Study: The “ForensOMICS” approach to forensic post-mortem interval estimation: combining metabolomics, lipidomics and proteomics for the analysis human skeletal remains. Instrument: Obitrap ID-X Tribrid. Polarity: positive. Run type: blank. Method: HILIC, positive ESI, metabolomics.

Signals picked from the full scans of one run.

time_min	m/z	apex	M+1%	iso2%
6.78	556.405	2.7e4	-	-
6.79	198.127	3.0e4	-	-
6.80	379.249	7.7e4	-	-
6.80	673.998	6.8e4	-	-
6.80	655.748	6.7e4	-	-
6.80	811.511	5.2e4	-	-
6.80	423.777	4.4e4	-	-
6.80	597.512	3.6e4	-	-
6.80	644.909	3.1e4	-	-
6.80	636.415	2.8e4	-	-
6.81	297.242	2.6e4	-	-
6.81	277.191	2.4e4	-	-
6.82	946.152	5.5e4	-	-
6.82	627.101	4.3e4	-	-
6.82	378.358	4.0e4	-	-
6.82	251.000	3.7e4	-	-
6.82	196.126	3.1e4	-	-
6.82	453.343	2.9e4	-	-
6.83	612.426	4.9e4	-	-
6.83	295.226	3.1e4	-	-
6.85	598.085	9.8e4	-	-
6.85	474.291	5.2e4	-	-
6.85	412.783	4.7e4	-	-
6.85	519.042	3.6e4	-	-
6.85	583.744	3.0e4	-	-
6.85	936.569	3.0e4	-	-
6.85	757.035	2.8e4	-	-
6.85	539.718	2.8e4	-	-
6.85	167.154	2.7e4	-	-
6.86	687.639	1.2e5	-	-
6.86	588.722	7.1e4	-	-
6.86	568.716	7.0e4	-	-
6.86	451.790	6.9e4	-	-
6.86	468.816	5.8e4	-	-
6.86	186.956	4.5e4	-	-
6.86	735.022	3.6e4	-	-
6.86	430.794	2.8e4	-	-
6.86	924.641	2.8e4	-	-
6.89	644.909	3.7e4	-	-
6.89	297.242	3.6e4	-	-
